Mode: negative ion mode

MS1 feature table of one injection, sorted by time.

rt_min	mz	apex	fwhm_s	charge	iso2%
6.65	127.870	8.4e0	7	-	-
6.66	137.008	4.4e1	10	-	-
6.66	471.191	2.3e1	4	-	-
6.66	125.870	1.8e1	6	-	-
6.66	146.941	1.6e1	6	-	-
6.66	101.940	1.1e1	9	-	-
6.66	123.903	9.7e0	8	-	-
6.66	795.387	4.1e0	3	-	-
6.68	444.136	4.3e1	4	-	-
6.68	134.987	1.1e1	5	-	-
6.68	112.990	7.7e0	6	-	-
6.70	561.307	1.1e1	3	-	-
6.71	534.067	5.5e1	5	-	-
6.71	206.973	2.4e1	11	-	-
6.71	190.924	9.1e0	3	-	-
6.71	492.112	1.8e1	6	-	-
6.71	118.993	7.0e0	7	-	-
6.71	128.930	3.0e0	4	-	-
6.72	218.878	1.2e1	4	-	-
6.73	144.925	1.5e1	7	-	-
6.73	605.047	7.5e0	3	-	-
6.74	115.920	2.7e1	3	-	-
6.74	162.839	4.1e0	4	-	-
6.75	507.106	1.7e1	3	-	-
6.76	543.313	9.9e0	8	-	-
6.76	162.935	3.0e0	4	-	-
6.76	591.149	3.0e0	4	-	-
6.77	492.097	2.1e1	6	-	-
6.77	103.922	1.5e1	8	-	-
6.77	262.863	9.0e0	4	-	-
6.77	127.871	1.2e1	9	-	-
6.77	491.106	1.1e1	3	-	-
6.77	218.866	9.1e0	5	-	-
6.78	480.249	4.2e0	4	-	-
6.79	102.948	2.9e1	49	-	-
6.79	162.982	1.4e1	3	-	-
6.79	178.978	1.0e1	6	-	-
6.79	147.894	5.8e0	8	-	-
6.80	127.867	1.3e1	4	-	-
6.82	134.892	8.5e0	4	-	-
6.82	263.861	6.1e0	4	-	-
6.82	352.854	9.1e0	6	-	-
6.82	128.928	6.1e0	4	-	-
6.82	777.316	3.0e0	4	-	-
6.83	136.890	8.1e0	4	-	-
6.83	170.868	4.8e0	4	-	-
6.83	162.895	4.1e0	7	-	-
6.84	117.923	1.2e1	3	-	-
6.84	114.934	9.1e0	9	-	-
6.86	600.229	4.1e0	6	-	-
6.86	105.933	4.1e0	9	-	-
6.87	183.011	1.4e1	7	-	-
6.87	174.879	1.4e1	8	-	-
6.87	146.887	5.1e0	5	-	-
6.88	137.007	3.8e1	9	-	-
6.88	100.936	2.0e1	5	-	-
6.88	603.329	1.6e1	3	-	-
6.89	102.950	2.7e1	7	-	-
6.89	117.928	1.2e1	3	-	-
6.92	143.107	8.1e0	5	-	-
6.93	146.936	2.2e1	6	-	-
6.93	101.926	4.1e0	5	-	-
6.94	174.875	1.1e1	5	-	-
6.94	262.851	1.0e1	9	-	-
6.94	125.927	9.9e0	6	-	-
6.94	160.838	5.1e0	3	-	-
6.94	387.800	4.1e0	3	-	-
6.95	117.922	1.2e1	5	-	-
6.96	479.242	4.1e1	13	-	-
6.96	100.932	1.7e1	5	-	-
6.96	480.258	1.5e1	3	-	-
6.97	206.976	2.0e1	3	-	-
6.97	178.976	1.0e1	3	-	-
6.97	134.896	9.1e0	3	-	-
6.98	145.929	1.8e1	3	-	-
6.98	114.936	1.2e1	7	-	-
6.98	117.929	1.9e1	6	-	-
6.98	517.274	9.1e0	4	-	-
6.98	178.868	4.1e0	4	-	-
6.99	125.874	1.8e1	6	-	-
6.99	215.867	7.1e0	4	-	-
6.99	128.928	4.1e0	3	-	-
7.00	183.017	1.1e1	7	-	-
7.01	490.065	1.4e1	6	-	-
7.01	100.952	4.1e0	3	-	-
7.04	206.980	1.8e1	4	-	-
7.04	134.987	7.5e0	3	-	-
7.04	146.939	1.6e1	5	-	-
7.06	127.868	7.1e0	5	-	-
7.07	125.932	6.4e0	6	-	-
7.08	144.923	1.2e1	7	-	-
7.08	545.246	1.1e1	5	-	-
7.09	103.920	2.3e1	4	-	-
7.09	127.873	1.6e1	6	-	-
7.09	172.858	6.3e0	4	-	-
7.10	183.007	6.1e0	4	-	-
7.12	162.987	9.1e0	3	-	-
7.12	133.017	4.1e0	5	-	-
7.13	253.090	9.1e0	4	-	-
7.13	159.866	4.1e0	2	-	-
